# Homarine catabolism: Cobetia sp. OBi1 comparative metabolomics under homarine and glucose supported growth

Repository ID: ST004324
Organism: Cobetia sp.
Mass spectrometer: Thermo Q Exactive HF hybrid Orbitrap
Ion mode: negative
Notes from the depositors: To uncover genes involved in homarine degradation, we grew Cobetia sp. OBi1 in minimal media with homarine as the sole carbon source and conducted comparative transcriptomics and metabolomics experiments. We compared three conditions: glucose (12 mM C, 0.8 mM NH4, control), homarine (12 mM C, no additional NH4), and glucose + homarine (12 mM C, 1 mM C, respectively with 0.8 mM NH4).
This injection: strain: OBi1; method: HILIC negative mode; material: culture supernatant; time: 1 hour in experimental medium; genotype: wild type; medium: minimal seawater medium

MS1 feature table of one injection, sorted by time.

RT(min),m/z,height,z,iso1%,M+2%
6.84,238.128,5.3e4,-,-,-
6.89,331.862,6.0e4,-,-,-
6.90,410.837,8.5e4,-,-,-
6.90,114.935,8.4e4,-,-,-
6.90,123.973,5.0e4,-,-,-
6.92,133.051,3.0e5,-,-,-
6.92,157.051,2.3e5,-,-,-
6.92,186.078,2.3e5,-,-,-
6.92,162.067,1.4e5,-,-,-
6.92,144.056,1.2e5,-,-,-
6.92,74.024,1.0e5,-,-,-
6.92,227.151,1.0e5,-,-,-
6.92,253.884,9.5e4,-,-,-
6.92,93.008,7.6e4,-,-,-
6.95,145.051,4.5e5,-,-,-
6.95,131.036,4.1e5,-,-,-
6.95,105.045,3.6e5,-,-,-
6.95,118.040,3.1e5,-,-,-
6.95,130.040,2.6e5,-,-,-
6.95,134.035,2.5e5,-,-,-
6.95,121.051,2.4e5,-,-,-
6.95,148.051,2.4e5,-,-,-
6.95,150.067,2.3e5,-,-,-
6.95,147.067,1.9e5,-,-,-
6.95,159.067,1.7e5,-,-,-
6.95,173.083,1.6e5,-,-,-
6.95,198.078,1.3e5,-,-,-
6.95,146.072,1.2e5,-,-,-
6.95,96.056,1.2e5,-,-,-
6.95,125.035,8.6e4,-,-,-
6.95,134.072,6.8e4,-,-,-
6.98,138.067,1.3e5,-,-,-
6.98,94.029,7.2e4,-,-,-
6.98,258.922,5.6e4,-,-,-
7.01,131.084,3.0e5,-,-,-
7.03,194.940,1.3e5,-,-,-
7.03,129.055,7.8e4,-,-,-
7.03,256.029,6.9e4,-,-,-
7.03,152.035,5.6e4,-,-,-
7.06,89.023,2.1e5,-,-,-
7.07,124.040,6.7e4,-,-,-
7.07,115.033,6.0e4,-,-,-
7.09,136.942,9.6e4,-,-,-
7.13,201.113,2.7e5,-,-,-
7.13,100.052,1.4e5,-,-,-
7.13,138.943,1.1e5,-,-,-
7.16,105.045,4.9e5,-,-,-
7.16,121.051,4.8e5,-,-,-
7.16,148.051,4.8e5,-,-,-
7.16,163.062,4.7e5,-,-,-
7.16,136.051,4.4e5,-,-,-
7.16,68.013,4.2e5,-,-,-
7.16,118.040,4.1e5,-,-,-
7.16,131.036,3.9e5,-,-,-
7.16,130.040,3.9e5,-,-,-
7.16,139.937,3.6e5,-,-,-
7.16,171.067,3.6e5,-,-,-
7.16,141.000,3.5e5,-,-,-
7.16,81.045,3.4e5,-,-,-
7.16,133.051,3.4e5,-,-,-
7.16,123.055,3.4e5,-,-,-
7.16,159.067,3.3e5,-,-,-
7.16,110.035,3.3e5,-,-,-
7.16,122.035,3.3e5,-,-,-
7.16,134.035,3.0e5,-,-,-
7.16,147.067,2.8e5,-,-,-
7.16,157.051,2.7e5,-,-,-
7.16,95.024,2.6e5,-,-,-
7.16,150.067,2.5e5,-,-,-
7.16,186.078,2.5e5,-,-,-
7.16,162.067,2.4e5,-,-,-
7.16,124.051,2.3e5,-,-,-
7.16,189.078,2.2e5,-,-,-
7.16,97.040,2.1e5,-,-,-
7.16,175.062,2.1e5,-,-,-
7.16,67.029,1.8e5,-,-,-
7.16,146.072,1.7e5,-,-,-
7.16,135.067,1.7e5,-,-,-
7.16,172.062,1.7e5,-,-,-
7.16,96.056,1.6e5,-,-,-
7.16,173.083,1.5e5,-,-,-
7.16,225.089,1.4e5,-,-,-
7.16,108.056,1.4e5,-,-,-
7.16,188.093,1.3e5,-,-,-
7.16,165.078,1.2e5,-,-,-
7.16,74.024,1.2e5,-,-,-
7.16,187.062,1.1e5,-,-,-
7.16,125.035,1.1e5,-,-,-
7.16,135.056,9.7e4,-,-,-
7.16,164.082,8.6e4,-,-,-
7.16,162.078,8.6e4,-,-,-
7.18,92.050,3.0e5,-,-,-
7.18,111.055,2.9e5,-,-,-
7.18,65.997,2.5e5,-,-,-
7.18,177.078,1.8e5,-,-,-
7.18,134.072,1.4e5,-,-,-
7.18,137.035,1.0e5,-,-,-
7.18,158.016,7.5e4,-,-,-
7.18,68.024,7.5e4,-,-,-
7.18,156.943,5.9e4,-,-,-
7.19,93.017,5.6e4,-,-,-
7.21,326.188,1.0e5,-,-,-
7.22,412.059,2.2e5,-,-,-
7.22,413.054,1.5e5,-,-,-
7.22,82.960,9.3e4,-,-,-
7.22,258.922,6.1e4,-,-,-
7.24,121.051,3.8e5,-,-,-
7.24,150.067,3.1e5,-,-,-
7.24,147.067,2.6e5,-,-,-
7.24,113.035,2.4e5,-,-,-
7.24,178.996,8.0e4,-,-,-
7.24,155.046,6.4e4,-,-,-
7.24,195.906,6.4e4,-,-,-
7.25,114.935,7.9e4,-,-,-
7.25,172.991,7.0e4,-,-,-
7.27,157.011,1.1e5,-,-,-
7.27,448.180,1.1e5,-,-,-
7.28,227.058,1.1e5,-,-,-
7.28,117.928,9.1e4,-,-,-
7.30,172.062,6.7e4,-,-,-
7.31,489.035,2.6e5,-,-,-
7.31,115.003,9.2e4,-,-,-
7.33,133.991,9.4e4,-,-,-
7.34,206.101,1.3e5,-,-,-
7.34,200.997,1.2e5,-,-,-
7.34,164.035,1.1e5,-,-,-
7.36,146.072,1.3e5,-,-,-
7.36,239.140,1.2e5,-,-,-
7.36,239.096,1.1e5,-,-,-
7.36,96.008,1.0e5,-,-,-
7.36,100.003,9.1e4,-,-,-
7.36,136.040,7.4e4,-,-,-
7.36,93.018,5.9e4,-,-,-
7.36,490.036,5.8e4,-,-,-
7.37,61.036,6.2e4,-,-,-
7.39,259.074,3.5e5,-,-,-
7.39,78.966,2.0e5,-,-,-
7.39,196.991,8.8e4,-,-,-
7.40,141.937,1.2e5,-,-,-
7.40,87.019,8.4e4,-,-,-
7.42,184.085,6.0e4,-,-,-
7.42,123.967,5.6e4,-,-,-
7.43,155.946,1.2e5,-,-,-
7.43,170.996,1.2e5,-,-,-
7.43,406.903,9.4e4,-,-,-
7.43,158.016,7.8e4,-,-,-
7.43,71.013,7.4e4,-,-,-
7.45,111.936,1.8e5,-,-,-
7.45,183.992,1.6e5,-,-,-
7.45,212.133,1.1e5,-,-,-
7.45,238.089,9.6e4,-,-,-
7.45,215.083,6.7e4,-,-,-
7.46,92.024,4.8e5,-,-,-
7.46,138.067,2.4e5,-,-,-
7.46,175.062,1.6e5,-,-,-
7.46,93.008,1.5e5,-,-,-
7.46,149.046,1.2e5,-,-,-
7.46,198.079,1.0e5,-,-,-
7.46,78.918,7.3e4,-,-,-
7.48,136.948,2.3e5,-,-,-
7.48,195.906,1.0e5,-,-,-
7.48,227.147,9.5e4,-,-,-
7.48,227.058,8.8e4,-,-,-
7.48,123.945,5.7e4,-,-,-
7.49,135.067,6.9e4,-,-,-
7.49,326.188,6.7e4,-,-,-
7.49,129.055,6.2e4,-,-,-
7.51,313.932,2.2e5,-,-,-
7.51,114.935,8.8e4,-,-,-
7.51,61.017,8.4e4,-,-,-
7.51,227.144,8.2e4,-,-,-
7.51,107.037,7.5e4,-,-,-
7.51,275.048,7.2e4,-,-,-
7.51,143.071,6.8e4,-,-,-
7.51,135.035,6.6e4,-,-,-
7.53,221.155,6.6e4,-,-,-
7.53,63.961,6.5e4,-,-,-
7.56,423.038,5.9e4,-,-,-
7.57,310.903,1.8e5,-,-,-
7.57,155.001,1.4e5,-,-,-
7.57,168.050,1.1e5,-,-,-
7.59,92.024,4.5e5,-,-,-
7.59,131.036,3.3e5,-,-,-
7.59,136.051,3.2e5,-,-,-
7.59,159.067,2.5e5,-,-,-
7.59,66.009,2.3e5,-,-,-
7.59,122.035,2.1e5,-,-,-
7.59,61.002,1.6e5,-,-,-
7.59,90.009,1.4e5,-,-,-
7.59,177.078,1.2e5,-,-,-
7.60,121.051,3.0e5,-,-,-
7.60,84.008,2.0e5,-,-,-
7.60,133.991,6.8e4,-,-,-
7.62,61.027,7.3e4,-,-,-
7.63,152.002,2.7e5,-,-,-
7.63,292.892,1.2e5,-,-,-
7.63,299.093,1.1e5,-,-,-
7.63,138.989,1.0e5,-,-,-
7.65,120.959,1.8e5,-,-,-
7.65,79.956,1.1e5,-,-,-
